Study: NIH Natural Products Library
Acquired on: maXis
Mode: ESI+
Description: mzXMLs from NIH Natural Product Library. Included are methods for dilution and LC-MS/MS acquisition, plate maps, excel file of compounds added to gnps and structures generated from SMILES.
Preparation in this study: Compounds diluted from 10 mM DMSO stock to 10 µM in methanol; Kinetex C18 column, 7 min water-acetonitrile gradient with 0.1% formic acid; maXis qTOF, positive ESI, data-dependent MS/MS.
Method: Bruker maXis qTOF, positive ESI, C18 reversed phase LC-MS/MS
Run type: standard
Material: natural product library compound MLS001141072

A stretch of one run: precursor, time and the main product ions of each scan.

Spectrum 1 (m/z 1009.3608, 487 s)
|m/z|intensity|
|-----|-----|
|495.2961|39|
|496.3029|13|
|537.3920|100|
|538.3950|27|
|539.3921|9|

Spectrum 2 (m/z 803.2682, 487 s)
|m/z|intensity|
|-----|-----|
|189.0143|5|
|301.1388|14|
|413.2646|100|
|414.2676|25|
|415.2705|4|

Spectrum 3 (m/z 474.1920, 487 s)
|m/z|intensity|
|-----|-----|
|116.0503|25|
|153.0542|39|
|172.1138|29|
|173.0390|23|
|249.0655|100|
|250.0697|27|
|305.1270|29|
|361.1876|56|
|362.1935|28|
|362.2258|32|

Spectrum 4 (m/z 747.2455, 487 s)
|m/z|intensity|
|-----|-----|
|205.0845|7|
|251.0900|9|
|521.2214|4|
|685.4614|5|
|693.3460|18|
|694.3514|5|
|709.3765|100|
|710.3813|31|
|711.3740|15|

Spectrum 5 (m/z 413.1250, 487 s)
|m/z|intensity|
|-----|-----|
|116.0599|11|
|171.0040|12|
|189.0152|48|
|191.0280|12|
|203.8945|13|
|301.1392|100|
|302.1320|17|
|302.1384|12|
|303.1509|15|
|411.3138|19|

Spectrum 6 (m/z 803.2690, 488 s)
|m/z|intensity|
|-----|-----|
|189.0130|5|
|301.1384|17|
|302.1414|5|
|413.2635|100|
|414.2671|32|

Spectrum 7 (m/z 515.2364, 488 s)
|m/z|intensity|
|-----|-----|
|101.9012|8|
|105.0011|26|
|115.0218|49|
|116.0256|17|
|122.0956|9|
|133.0281|14|
|134.0408|9|
|143.0147|100|
|144.0166|13|
|161.0268|26|

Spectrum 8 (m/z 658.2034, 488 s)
|m/z|intensity|
|-----|-----|
|201.1268|39|
|228.1366|70|
|246.1483|95|
|274.1437|92|
|292.1518|100|
|426.2598|73|
|486.2786|47|
|546.2980|49|
|598.4041|92|
|599.4109|56|

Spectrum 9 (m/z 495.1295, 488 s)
|m/z|intensity|
|-----|-----|
|129.9909|80|
|208.1482|87|
|274.2128|64|
|301.0303|64|
|362.1809|62|
|385.6823|72|
|430.0213|75|
|451.6623|65|
|493.3057|100|
|493.3180|64|

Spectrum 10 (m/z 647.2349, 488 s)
|m/z|intensity|
|-----|-----|
|147.1173|100|
|189.1626|18|
|213.0743|20|
|235.0546|26|
|291.1129|53|
|292.1165|19|
|347.1769|58|
|385.2269|21|
|441.2865|51|
|645.4395|20|

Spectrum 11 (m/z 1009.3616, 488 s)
|m/z|intensity|
|-----|-----|
|158.9646|7|
|226.9494|12|
|396.1378|6|
|495.2965|39|
|496.2993|22|
|537.3936|100|
|538.3925|39|
|539.3987|11|
|540.3951|7|
|1007.6619|6|

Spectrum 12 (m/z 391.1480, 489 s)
|m/z|intensity|
|-----|-----|
|122.0292|7|
|122.0974|6|
|130.9344|7|
|149.0223|100|
|150.0244|7|
|167.0300|7|
|279.1617|13|
|280.1608|6|
|389.2004|7|
|389.2279|12|

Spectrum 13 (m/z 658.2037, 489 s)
|m/z|intensity|
|-----|-----|
|200.1395|40|
|201.1239|74|
|228.1376|74|
|246.1460|96|
|274.1426|67|
|292.1529|76|
|310.1643|39|
|486.2845|52|
|598.4050|100|
|599.4142|35|

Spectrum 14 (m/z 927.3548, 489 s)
|m/z|intensity|
|-----|-----|
|413.2686|5|
|537.3923|100|
|538.3940|20|
|539.3961|19|
|925.6248|5|

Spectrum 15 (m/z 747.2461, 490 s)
|m/z|intensity|
|-----|-----|
|205.0847|7|
|251.0896|15|
|575.3533|5|
|653.3179|4|
|693.3453|16|
|694.3524|8|
|709.3787|100|
|710.3840|35|
|711.3760|16|

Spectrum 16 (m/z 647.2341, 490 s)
|m/z|intensity|
|-----|-----|
|147.1167|57|
|167.0653|48|
|213.0756|59|
|291.1122|100|
|292.1100|46|
|347.1752|88|
|349.1752|52|
|441.2932|45|
|535.3218|61|
|589.4391|53|

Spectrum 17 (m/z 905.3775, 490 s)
|m/z|intensity|
|-----|-----|
|391.2810|6|
|537.3922|100|
|538.3965|32|
|539.3979|13|

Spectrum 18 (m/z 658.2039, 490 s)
|m/z|intensity|
|-----|-----|
|200.1447|32|
|228.1378|51|
|246.1480|96|
|256.1446|36|
|274.1440|64|
|292.1518|53|
|486.2824|67|
|546.3056|33|
|598.4014|100|
|599.4116|57|

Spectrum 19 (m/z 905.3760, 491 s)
|m/z|intensity|
|-----|-----|
|184.8899|4|
|391.2784|10|
|537.3901|100|
|538.3942|52|
|539.3883|10|
|540.3850|5|
|902.1201|5|

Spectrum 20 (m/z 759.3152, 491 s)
|m/z|intensity|
|-----|-----|
|175.9495|17|
|237.9303|17|
|279.1578|22|
|307.3131|16|
|391.2788|100|
|392.2869|23|
|636.2014|17|
|645.3586|22|
|714.3884|22|
|757.4886|43|

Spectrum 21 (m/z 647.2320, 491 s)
|m/z|intensity|
|-----|-----|
|147.1148|78|
|177.0521|46|
|213.0715|100|
|235.0494|57|
|235.1318|75|
|263.1282|51|
|291.1128|46|
|477.3160|52|
|535.3220|72|
|589.4460|45|

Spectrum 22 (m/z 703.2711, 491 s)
|m/z|intensity|
|-----|-----|
|173.0469|18|
|342.2070|16|
|461.2479|33|
|479.2602|47|
|517.2891|22|
|537.3938|23|
|591.3896|100|
|592.3813|39|
|619.0987|20|
|619.3959|18|

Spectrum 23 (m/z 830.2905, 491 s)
|m/z|intensity|
|-----|-----|
|260.1643|70|
|277.1079|70|
|306.1679|73|
|352.1728|71|
|486.2774|90|
|546.2957|76|
|658.4283|73|
|710.5400|73|
|718.4528|100|
|828.5523|78|

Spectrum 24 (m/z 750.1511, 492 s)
|m/z|intensity|
|-----|-----|
|251.0886|5|
|693.3485|12|
|694.3483|8|
|695.3459|6|
|709.3790|100|
|710.3831|36|
|711.3797|38|
|712.3809|13|
|747.4994|5|

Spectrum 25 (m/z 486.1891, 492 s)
|m/z|intensity|
|-----|-----|
|199.9773|4|
|244.0951|6|
|262.1019|26|
|263.1045|6|
|348.2200|4|
|374.2288|100|
|375.2308|31|
|412.6915|4|

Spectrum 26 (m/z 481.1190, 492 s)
|m/z|intensity|
|-----|-----|
|107.0478|36|
|134.0969|42|
|148.1101|73|
|149.1115|72|
|158.0918|42|
|176.1073|100|
|177.1071|49|
|204.1037|41|
|222.1053|41|
|384.6551|39|

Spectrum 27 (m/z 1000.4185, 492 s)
|m/z|intensity|
|-----|-----|
|374.2290|8|
|375.2343|8|
|486.3521|100|
|487.3550|39|
|488.3553|8|
|537.3909|65|
|538.3939|20|
|539.3929|6|

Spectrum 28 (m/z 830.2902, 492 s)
|m/z|intensity|
|-----|-----|
|219.1293|43|
|231.1047|55|
|260.1623|100|
|280.1541|44|
|334.1610|55|
|598.4056|57|
|658.4233|44|
|659.4257|49|
|770.5516|56|
|828.5500|58|

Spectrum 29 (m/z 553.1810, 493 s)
|m/z|intensity|
|-----|-----|
|121.0944|42|
|175.1321|43|
|298.3471|58|
|374.2310|52|
|486.3583|50|
|487.3567|100|
|511.2937|78|
|550.6250|88|
|551.4037|66|
|551.6289|42|

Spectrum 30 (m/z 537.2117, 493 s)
|m/z|intensity|
|-----|-----|
|142.0563|30|
|145.0154|26|
|173.8699|28|
|211.0439|26|
|269.1050|31|
|353.1432|31|
|369.2058|100|
|504.2847|28|
|509.8151|29|
|535.3595|31|

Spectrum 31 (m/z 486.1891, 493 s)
|m/z|intensity|
|-----|-----|
|192.9058|4|
|262.1033|28|
|263.1089|7|
|374.2279|100|
|375.2318|32|
|376.2363|7|

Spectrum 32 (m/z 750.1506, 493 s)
|m/z|intensity|
|-----|-----|
|251.0890|5|
|693.3463|15|
|694.3485|8|
|695.3478|10|
|709.3783|100|
|710.3818|39|
|711.3784|47|
|712.3788|15|
|747.5013|4|

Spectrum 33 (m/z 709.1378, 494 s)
|m/z|intensity|
|-----|-----|
|107.9743|68|
|249.1547|45|
|269.2421|46|
|311.2893|46|
|373.1178|44|
|579.8026|45|
|705.5235|96|
|706.5269|48|
|707.4490|46|
|707.4916|100|

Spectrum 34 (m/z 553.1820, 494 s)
|m/z|intensity|
|-----|-----|
|268.8634|35|
|313.1786|42|
|337.2443|33|
|486.3559|61|
|487.3562|100|
|550.6290|72|
|551.3645|85|
|551.3799|44|
|551.4030|94|
|551.6083|53|

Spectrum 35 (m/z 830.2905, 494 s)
|m/z|intensity|
|-----|-----|
|260.1542|47|
|277.1050|42|
|288.1555|64|
|537.3984|49|
|598.3966|43|
|658.4305|50|
|710.5366|53|
|770.5441|68|
|771.5631|42|
|828.5510|100|

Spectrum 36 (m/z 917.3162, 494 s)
|m/z|intensity|
|-----|-----|
|305.1043|97|
|323.1142|58|
|351.1029|80|
|745.4325|55|
|747.4909|55|
|857.6111|100|
|858.6012|84|
|859.6231|56|
|914.6642|79|
|915.6410|63|

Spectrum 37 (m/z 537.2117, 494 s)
|m/z|intensity|
|-----|-----|
|209.9236|33|
|313.0442|34|
|349.7964|29|
|350.1613|29|
|369.1990|100|
|371.2068|43|
|433.2961|33|
|434.8055|32|
|497.9315|32|
|535.4688|38|

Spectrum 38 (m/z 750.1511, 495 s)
|m/z|intensity|
|-----|-----|
|693.3469|15|
|694.3491|7|
|695.3469|7|
|709.3792|100|
|710.3820|36|
|711.3785|41|
|712.3799|14|

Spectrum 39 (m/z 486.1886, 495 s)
|m/z|intensity|
|-----|-----|
|121.0610|25|
|129.9863|25|
|141.0594|27|
|214.9595|29|
|217.1009|25|
|250.1579|26|
|262.1031|35|
|341.2760|27|
|374.2341|100|
|401.2563|28|

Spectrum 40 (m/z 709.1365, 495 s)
|m/z|intensity|
|-----|-----|
|255.2391|44|
|449.1235|44|
|456.4673|42|
|471.1304|48|
|537.3954|53|
|693.3490|47|
|694.3474|46|
|695.3676|53|
|705.5159|100|
|707.4579|65|

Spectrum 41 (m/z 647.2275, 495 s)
|m/z|intensity|
|-----|-----|
|147.1170|93|
|213.0756|67|
|235.1309|100|
|291.1122|63|
|475.3018|61|
|535.3173|90|
|537.3247|59|
|537.3939|69|
|589.4158|57|
|645.4896|71|

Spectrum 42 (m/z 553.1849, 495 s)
|m/z|intensity|
|-----|-----|
|115.0629|24|
|362.3853|24|
|371.2978|28|
|383.2235|29|
|445.3269|26|
|550.6264|66|
|551.2079|37|
|551.3484|40|
|551.4127|100|
|551.6261|99|

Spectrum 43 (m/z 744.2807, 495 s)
|m/z|intensity|
|-----|-----|
|187.0743|39|
|205.0837|79|
|233.0789|49|
|251.0905|100|
|269.1009|57|
|575.3560|24|
|687.4749|50|
|688.4743|29|
|709.3769|39|
|742.5206|47|

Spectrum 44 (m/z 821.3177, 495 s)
|m/z|intensity|
|-----|-----|
|124.0248|89|
|138.1130|94|
|226.9553|96|
|243.9358|89|
|251.0906|91|
|375.9336|91|
|482.2198|91|
|595.3373|98|
|599.7014|100|
|819.6014|89|

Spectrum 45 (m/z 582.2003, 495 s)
|m/z|intensity|
|-----|-----|
|129.9909|45|
|186.1003|41|
|242.9556|80|
|244.9534|50|
|411.1199|43|
|412.1303|43|
|468.2762|46|
|517.5199|48|
|579.3802|100|
|580.3874|53|

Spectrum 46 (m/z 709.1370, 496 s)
|m/z|intensity|
|-----|-----|
|249.1171|55|
|267.3156|63|
|471.1497|65|
|520.2629|56|
|537.3746|57|
|538.3957|59|
|693.3507|95|
|705.4927|100|
|706.5337|72|
|707.4603|75|

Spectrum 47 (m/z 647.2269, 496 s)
|m/z|intensity|
|-----|-----|
|211.0598|99|
|235.0507|80|
|235.1286|64|
|291.1119|100|
|329.1725|65|
|347.1707|99|
|423.1987|70|
|535.3243|54|
|587.4172|73|
|645.4351|51|

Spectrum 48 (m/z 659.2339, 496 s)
|m/z|intensity|
|-----|-----|
|223.1420|100|
|224.1486|58|
|245.1260|46|
|269.1481|49|
|331.2034|39|
|335.2612|46|
|443.3188|41|
|465.3262|55|
|599.4335|73|
|600.4492|56|

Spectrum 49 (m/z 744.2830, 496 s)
|m/z|intensity|
|-----|-----|
|187.0725|39|
|205.0859|64|
|233.0762|42|
|251.0899|100|
|269.0994|95|
|515.3358|45|
|572.3896|35|
|575.3555|42|
|687.4753|72|
|742.5112|41|

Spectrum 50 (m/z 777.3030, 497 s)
|m/z|intensity|
|-----|-----|
|263.1310|33|
|267.0768|20|
|537.3784|20|
|551.2805|31|
|646.3926|22|
|663.4169|38|
|718.5141|20|
|773.5870|25|
|775.3464|24|
|775.5223|100|

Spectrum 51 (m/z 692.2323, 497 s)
|m/z|intensity|
|-----|-----|
|211.0662|38|
|228.0927|53|
|284.1490|37|
|520.3328|39|
|521.3257|43|
|580.3272|35|
|610.4730|43|
|611.4575|42|
|632.4553|100|
|689.5122|49|

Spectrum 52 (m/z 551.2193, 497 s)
|m/z|intensity|
|-----|-----|
|150.0900|61|
|298.3416|100|
|313.1816|96|
|357.1718|81|
|385.1742|79|
|403.2602|57|
|409.2536|57|
|491.3801|55|
|514.2741|60|
|548.3893|93|

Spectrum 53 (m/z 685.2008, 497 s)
|m/z|intensity|
|-----|-----|
|226.9524|24|
|227.1203|23|
|271.0111|23|
|366.9043|23|
|382.1451|27|
|437.1744|25|
|453.3049|28|
|477.3138|100|
|682.4105|29|
|683.4403|44|

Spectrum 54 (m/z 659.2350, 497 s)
|m/z|intensity|
|-----|-----|
|139.1223|34|
|223.1438|100|
|269.1470|42|
|270.1499|40|
|333.1429|35|
|334.1245|27|
|417.2663|38|
|547.3252|37|
|577.4593|33|
|599.4347|61|

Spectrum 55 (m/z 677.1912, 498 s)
|m/z|intensity|
|-----|-----|
|187.0737|49|
|215.0663|54|
|239.0891|54|
|261.0712|58|
|279.0851|69|
|325.0683|51|
|505.2706|100|
|617.4077|52|
|618.4085|63|
|674.4523|56|

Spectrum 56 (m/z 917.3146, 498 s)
|m/z|intensity|
|-----|-----|
|158.9620|40|
|261.1091|43|
|314.1739|43|
|333.1026|43|
|351.1095|59|
|689.4144|51|
|745.4856|77|
|857.6026|100|
|914.6604|97|
|915.6581|64|

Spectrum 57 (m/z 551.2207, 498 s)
|m/z|intensity|
|-----|-----|
|192.1519|59|
|298.3461|75|
|311.2894|48|
|313.1827|100|
|313.2309|51|
|315.1819|55|
|482.2679|48|
|509.3102|77|
|527.6753|64|
|544.2071|61|

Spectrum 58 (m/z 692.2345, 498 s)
|m/z|intensity|
|-----|-----|
|135.1190|21|
|200.0870|19|
|228.0834|20|
|284.1483|20|
|303.1230|22|
|450.2673|19|
|525.3142|22|
|610.4956|19|
|689.5157|100|
|690.5261|61|

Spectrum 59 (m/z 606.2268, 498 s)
|m/z|intensity|
|-----|-----|
|189.1299|57|
|217.1179|92|
|217.1625|42|
|307.8611|43|
|323.1612|67|
|336.1769|99|
|382.1785|43|
|494.3089|62|
|536.2595|42|
|537.3839|100|

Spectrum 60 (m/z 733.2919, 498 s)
|m/z|intensity|
|-----|-----|
|208.1345|36|
|222.1578|59|
|226.9433|86|
|243.9420|40|
|250.1418|48|
|293.1706|100|
|392.2768|38|
|730.5255|59|
|730.5676|79|
|731.5131|40|

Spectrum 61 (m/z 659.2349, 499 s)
|m/z|intensity|
|-----|-----|
|223.1431|100|
|269.1465|58|
|333.1394|39|
|353.2026|27|
|443.3261|32|
|465.3306|56|
|547.3350|44|
|577.4506|53|
|599.4387|90|
|600.4410|34|

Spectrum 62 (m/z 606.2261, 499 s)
|m/z|intensity|
|-----|-----|
|190.1293|39|
|217.1249|100|
|258.1491|82|
|259.1528|38|
|276.1573|74|
|322.1649|82|
|336.1718|43|
|364.1726|50|
|382.1820|60|
|434.2851|86|

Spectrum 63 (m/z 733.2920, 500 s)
|m/z|intensity|
|-----|-----|
|181.0364|39|
|226.9498|41|
|250.1417|90|
|252.1432|40|
|259.1432|40|
|293.1746|91|
|313.2067|40|
|465.2312|50|
|730.5300|100|
|731.5300|56|

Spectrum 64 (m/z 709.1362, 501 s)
|m/z|intensity|
|-----|-----|
|177.1078|15|
|304.2297|13|
|307.0168|14|
|448.1626|14|
|518.2903|15|
|602.3889|13|
|704.8859|15|
|705.5204|25|
|707.1694|100|
|707.4854|18|

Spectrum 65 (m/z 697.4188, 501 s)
|m/z|intensity|
|-----|-----|
|113.1304|7|
|163.0790|6|
|206.9325|7|
|239.0861|6|
|311.2926|17|
|360.3221|100|
|361.3254|21|
|634.3907|6|
|653.3137|9|
|695.4616|6|

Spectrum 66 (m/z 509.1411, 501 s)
|m/z|intensity|
|-----|-----|
|94.9963|66|
|119.0487|72|
|122.1040|77|
|264.1200|65|
|283.3078|74|
|371.1556|100|
|375.1470|62|
|500.7471|70|
|506.3260|92|
|507.3339|96|

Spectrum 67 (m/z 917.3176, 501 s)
|m/z|intensity|
|-----|-----|
|243.0935|48|
|333.0904|46|
|415.1729|89|
|416.1724|43|
|471.2356|51|
|472.2405|45|
|527.2993|100|
|746.4974|37|
|857.6110|75|
|915.6488|42|

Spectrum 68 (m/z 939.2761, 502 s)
|m/z|intensity|
|-----|-----|
|217.0996|11|
|219.1734|100|
|220.1757|20|
|301.1719|15|
|471.2430|15|
|631.3909|31|
|639.4239|12|
|640.4199|12|
|661.4081|75|
|662.4133|47|

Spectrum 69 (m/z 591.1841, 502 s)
|m/z|intensity|
|-----|-----|
|165.0502|27|
|167.0750|28|
|193.0493|31|
|211.0595|64|
|213.0744|37|
|229.0689|36|
|405.1932|38|
|479.2584|100|
|481.2739|50|
|589.4105|31|

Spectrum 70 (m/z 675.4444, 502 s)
|m/z|intensity|
|-----|-----|
|175.0767|64|
|221.0829|100|
|233.0755|59|
|237.0737|64|
|239.0888|68|
|279.0852|91|
|297.0958|50|
|303.2994|77|
|335.2120|70|
|338.3363|62|

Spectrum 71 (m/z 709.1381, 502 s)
|m/z|intensity|
|-----|-----|
|222.1595|17|
|250.1517|20|
|471.0182|17|
|705.5027|21|
|706.4495|20|
|706.4678|16|
|706.5218|20|
|707.1641|100|
|707.4540|30|
|707.5151|17|

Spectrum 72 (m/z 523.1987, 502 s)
|m/z|intensity|
|-----|-----|
|200.2222|92|
|221.0839|82|
|250.1202|75|
|283.2607|75|
|298.3599|88|
|339.1688|100|
|380.2643|86|
|408.0707|92|
|436.2261|75|
|488.8289|94|

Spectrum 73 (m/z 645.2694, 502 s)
|m/z|intensity|
|-----|-----|
|212.0630|49|
|291.1118|42|
|319.1838|41|
|347.1760|85|
|364.1721|41|
|441.2937|46|
|475.2949|44|
|535.3270|100|
|590.8054|41|
|642.4177|46|

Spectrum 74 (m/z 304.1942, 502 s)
|m/z|intensity|
|-----|-----|
|116.0106|47|
|148.1117|42|
|166.0704|38|
|183.0017|51|
|212.2377|100|
|213.2364|59|
|214.8954|21|
|231.1120|34|
|273.1591|23|
|290.1524|28|

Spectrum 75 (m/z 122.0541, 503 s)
|m/z|intensity|
|-----|-----|
|105.0555|24|
|106.0627|82|
|107.0717|100|
|112.9928|15|

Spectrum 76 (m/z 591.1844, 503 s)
|m/z|intensity|
|-----|-----|
|167.0724|36|
|193.0455|40|
|211.0570|56|
|213.0726|42|
|286.1461|35|
|479.2627|100|
|481.2757|73|
|482.2782|36|
|531.3702|37|
|534.3771|35|

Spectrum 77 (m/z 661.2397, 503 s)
|m/z|intensity|
|-----|-----|
|179.0692|45|
|198.0823|41|
|207.0640|43|
|225.0728|48|
|437.2124|56|
|489.3191|52|
|549.3407|100|
|591.3838|72|
|601.4430|48|
|659.4672|52|

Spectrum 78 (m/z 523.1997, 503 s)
|m/z|intensity|
|-----|-----|
|122.0909|44|
|185.8889|53|
|191.1081|100|
|215.0855|50|
|224.1490|54|
|270.3135|85|
|313.0589|50|
|369.2061|44|
|405.3500|42|
|521.3404|84|

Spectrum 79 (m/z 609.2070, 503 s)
|m/z|intensity|
|-----|-----|
|165.0489|33|
|199.1116|30|
|217.1219|38|
|276.1530|30|
|283.2587|49|
|322.0712|30|
|322.1665|68|
|362.0868|32|
|546.4308|33|
|606.4244|100|

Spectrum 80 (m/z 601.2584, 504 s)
|m/z|intensity|
|-----|-----|
|98.9851|88|
|122.1019|71|
|180.9803|69|
|233.1533|69|
|287.1266|78|
|421.2389|69|
|450.3527|75|
|537.3914|100|
|591.5760|84|
|598.8911|71|

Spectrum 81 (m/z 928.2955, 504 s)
|m/z|intensity|
|-----|-----|
|160.0954|56|
|308.1610|66|
|326.1710|85|
|345.1713|70|
|345.1824|63|
|354.1671|61|
|372.1738|100|
|537.3950|82|
|868.5873|59|
|869.6587|60|

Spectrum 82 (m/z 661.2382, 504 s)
|m/z|intensity|
|-----|-----|
|151.0730|30|
|179.0702|24|
|225.0747|97|
|251.1382|33|
|265.0670|29|
|437.2113|26|
|438.2142|25|
|549.3351|100|
|550.3419|55|
|601.4474|31|

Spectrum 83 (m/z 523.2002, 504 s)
|m/z|intensity|
|-----|-----|
|118.0649|66|
|123.9784|93|
|162.1188|70|
|165.0488|72|
|184.8916|66|
|191.1135|70|
|356.1990|100|
|369.2008|70|
|377.2898|74|
|454.3145|66|

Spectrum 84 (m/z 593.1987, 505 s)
|m/z|intensity|
|-----|-----|
|139.0736|24|
|149.0585|25|
|167.0694|29|
|185.0776|25|
|195.0623|26|
|213.0766|100|
|479.2625|22|
|481.2714|45|
|533.3821|45|
|591.3868|76|

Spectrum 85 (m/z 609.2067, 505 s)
|m/z|intensity|
|-----|-----|
|179.0707|38|
|258.1434|39|
|276.1529|37|
|305.1535|45|
|322.1606|100|
|323.1667|34|
|435.3167|36|
|606.4094|37|
|606.4449|39|
|607.4363|34|

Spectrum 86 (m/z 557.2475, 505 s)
|m/z|intensity|
|-----|-----|
|134.9966|51|
|150.9326|58|
|208.2144|52|
|222.8901|51|
|282.8459|51|
|383.0721|55|
|449.3041|64|
|530.8537|53|
|554.3546|100|
|555.3662|64|

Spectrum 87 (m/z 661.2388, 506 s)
|m/z|intensity|
|-----|-----|
|151.0731|27|
|179.0682|52|
|225.0729|54|
|325.0824|31|
|377.1924|50|
|437.2114|62|
|489.3227|29|
|549.3396|100|
|550.3400|44|
|601.4383|44|

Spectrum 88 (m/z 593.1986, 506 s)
|m/z|intensity|
|-----|-----|
|167.0709|26|
|195.0648|21|
|213.0735|100|
|214.0765|21|
|421.2530|23|
|479.2656|40|
|481.2704|38|
|533.3785|40|
|534.3734|34|
|591.3831|56|

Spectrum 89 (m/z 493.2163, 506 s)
|m/z|intensity|
|-----|-----|
|120.1041|37|
|179.1370|28|
|184.0315|32|
|269.1371|100|
|270.1539|28|
|366.3057|28|
|381.2609|83|
|382.2592|45|
|393.1205|32|
|465.0284|34|

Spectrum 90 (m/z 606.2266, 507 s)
|m/z|intensity|
|-----|-----|
|184.8849|14|
|217.1214|25|
|258.1435|25|
|276.1574|19|
|304.1492|18|
|322.1613|100|
|323.1628|20|
|434.2896|16|
|435.2879|14|
|546.4128|17|

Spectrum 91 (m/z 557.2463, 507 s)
|m/z|intensity|
|-----|-----|
|129.9862|53|
|158.9587|63|
|165.0868|59|
|219.1028|59|
|252.8692|61|
|362.1388|60|
|536.4204|71|
|554.3654|100|
|555.3693|65|
|555.3842|91|

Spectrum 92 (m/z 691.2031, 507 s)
|m/z|intensity|
|-----|-----|
|177.0885|22|
|205.0842|84|
|206.0886|19|
|223.0941|16|
|233.0783|26|
|251.0896|100|
|252.0904|21|
|407.1631|17|
|631.4114|27|
|688.4662|17|

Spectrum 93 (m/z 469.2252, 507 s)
|m/z|intensity|
|-----|-----|
|116.0490|37|
|130.0701|38|
|149.0941|36|
|172.1136|100|
|284.0178|37|
|302.7762|35|
|344.6555|34|
|388.8502|32|
|425.1968|40|
|456.4368|33|

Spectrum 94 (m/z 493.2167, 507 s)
|m/z|intensity|
|-----|-----|
|180.8940|9|
|226.9472|10|
|269.1305|16|
|270.1413|9|
|310.9695|11|
|381.1840|11|
|381.2592|100|
|382.2558|28|
|426.1454|9|
|491.3661|9|

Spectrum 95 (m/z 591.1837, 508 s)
|m/z|intensity|
|-----|-----|
|193.0490|79|
|211.0596|51|
|213.0706|100|
|223.0946|50|
|419.2289|65|
|479.2548|64|
|531.3472|59|
|533.3713|84|
|588.4239|55|
|589.4022|50|

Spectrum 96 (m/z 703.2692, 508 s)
|m/z|intensity|
|-----|-----|
|158.9607|35|
|226.9491|68|
|299.3091|34|
|479.2535|36|
|591.3792|100|
|656.3732|37|
|663.4545|35|
|698.1998|35|
|700.4209|44|
|700.5474|51|

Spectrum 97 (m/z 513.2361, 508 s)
|m/z|intensity|
|-----|-----|
|116.0447|85|
|130.1723|81|
|221.1901|73|
|358.0143|93|
|451.1793|76|
|473.8856|100|
|510.1950|76|
|510.3629|81|
|510.8262|97|
|511.3526|75|

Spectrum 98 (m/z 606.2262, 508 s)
|m/z|intensity|
|-----|-----|
|276.1605|36|
|322.1604|100|
|434.2903|37|
|493.2745|34|
|494.2734|46|
|537.3962|44|
|548.6774|32|
|603.4016|42|
|603.4318|41|
|604.4169|47|

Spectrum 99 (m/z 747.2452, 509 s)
|m/z|intensity|
|-----|-----|
|653.3152|5|
|693.3464|20|
|694.3505|8|
|709.3777|100|
|710.3818|30|
|711.3766|18|

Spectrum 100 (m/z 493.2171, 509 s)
|m/z|intensity|
|-----|-----|
|135.0196|15|
|196.1900|18|
|244.0788|16|
|269.1320|48|
|271.2512|19|
|307.0619|15|
|310.0826|16|
|381.2598|100|
|381.3172|16|
|382.2631|20|

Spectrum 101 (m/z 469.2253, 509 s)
|m/z|intensity|
|-----|-----|
|172.1133|74|
|184.8805|70|
|210.0706|84|
|211.1741|75|
|243.2897|100|
|254.1496|84|
|287.8043|72|
|319.8918|82|
|382.2267|72|
|467.4052|70|

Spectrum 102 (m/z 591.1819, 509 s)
|m/z|intensity|
|-----|-----|
|165.0529|31|
|193.0464|31|
|211.0585|44|
|335.2167|41|
|367.1317|42|
|479.2595|100|
|480.2505|41|
|531.3627|63|
|588.4144|31|
|589.4202|47|

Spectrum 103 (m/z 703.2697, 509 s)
|m/z|intensity|
|-----|-----|
|208.0677|39|
|226.9500|100|
|346.7802|31|
|362.9387|34|
|479.2486|47|
|591.3748|40|
|592.3593|41|
|615.3603|32|
|699.4689|42|
|700.5432|33|

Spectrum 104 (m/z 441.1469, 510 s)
|m/z|intensity|
|-----|-----|
|149.0895|48|
|182.9021|42|
|228.1382|77|
|315.1430|93|
|336.0603|72|
|371.1638|100|
|395.3101|57|
|406.7208|72|
|438.2403|67|
|439.3326|60|

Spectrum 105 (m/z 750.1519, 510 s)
|m/z|intensity|
|-----|-----|
|653.3179|6|
|693.3522|22|
|694.3531|9|
|695.3508|14|
|709.3822|100|
|710.3853|48|
|711.3807|52|
|712.3815|21|

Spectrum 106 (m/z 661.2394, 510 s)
|m/z|intensity|
|-----|-----|
|161.0593|24|
|179.0699|28|
|189.0547|21|
|207.0642|48|
|225.0749|100|
|377.1916|23|
|489.3184|26|
|549.3392|41|
|601.4417|56|
|602.4461|26|

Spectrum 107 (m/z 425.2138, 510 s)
|m/z|intensity|
|-----|-----|
|135.0131|95|
|140.1583|75|
|153.1318|84|
|158.1398|80|
|159.0873|84|
|169.0492|85|
|295.2372|80|
|389.3821|100|
|408.2650|75|
|423.1862|82|

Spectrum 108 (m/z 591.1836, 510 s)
|m/z|intensity|
|-----|-----|
|147.0435|60|
|151.0430|100|
|165.0519|61|
|391.2814|64|
|418.2283|68|
|419.2449|75|
|420.2406|70|
|479.2595|79|
|531.3618|90|
|589.3756|79|

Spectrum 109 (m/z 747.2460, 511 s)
|m/z|intensity|
|-----|-----|
|653.3185|4|
|693.3492|14|
|694.3555|5|
|709.3804|100|
|710.3828|25|
|711.3788|13|

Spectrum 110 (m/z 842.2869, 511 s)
|m/z|intensity|
|-----|-----|
|254.1562|54|
|272.1646|61|
|282.1504|65|
|300.1604|93|
|318.1662|50|
|328.1504|70|
|346.1668|100|
|610.4014|47|
|782.5457|62|
|783.5786|54|

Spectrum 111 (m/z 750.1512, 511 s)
|m/z|intensity|
|-----|-----|
|653.3173|4|
|693.3489|19|
|694.3505|10|
|695.3479|9|
|709.3798|100|
|710.3818|39|
|711.3792|48|
|712.3802|16|

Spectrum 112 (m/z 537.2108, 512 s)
|m/z|intensity|
|-----|-----|
|129.9886|67|
|130.9868|64|
|173.1334|58|
|256.1751|100|
|272.2521|65|
|278.7967|64|
|282.2724|76|
|438.1074|64|
|516.4026|57|
|535.3202|58|

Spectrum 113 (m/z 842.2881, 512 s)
|m/z|intensity|
|-----|-----|
|254.1502|56|
|272.1637|84|
|282.1462|51|
|291.1584|44|
|300.1591|90|
|318.1684|47|
|346.1602|100|
|671.4282|57|
|782.5496|81|
|783.5631|44|

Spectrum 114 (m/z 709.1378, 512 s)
|m/z|intensity|
|-----|-----|
|186.1385|42|
|305.1887|41|
|363.1704|37|
|371.1870|45|
|401.1131|35|
|429.2871|36|
|493.2751|47|
|705.4374|46|
|706.4685|53|
|707.4872|100|

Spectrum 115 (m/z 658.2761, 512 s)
|m/z|intensity|
|-----|-----|
|161.0587|29|
|179.0691|24|
|189.0533|21|
|207.0640|38|
|225.0744|100|
|377.1935|26|
|489.3151|32|
|490.3191|12|
|549.3386|25|
|601.4412|62|

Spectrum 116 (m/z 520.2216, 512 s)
|m/z|intensity|
|-----|-----|
|135.1145|32|
|149.0936|31|
|207.1387|32|
|208.1280|36|
|250.1442|100|
|251.1541|64|
|278.1430|79|
|409.2562|35|
|517.3655|43|
|518.3855|64|

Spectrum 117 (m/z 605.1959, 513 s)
|m/z|intensity|
|-----|-----|
|161.0577|46|
|179.0682|48|
|189.0508|17|
|207.0618|31|
|225.0739|100|
|321.1284|16|
|433.2492|29|
|434.2555|16|
|493.2716|62|
|545.3775|60|

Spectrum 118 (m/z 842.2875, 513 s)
|m/z|intensity|
|-----|-----|
|254.1507|94|
|272.1598|68|
|282.1514|54|
|300.1538|100|
|318.1686|83|
|346.1630|96|
|610.3951|75|
|670.4167|68|
|782.5527|78|
|783.5479|56|
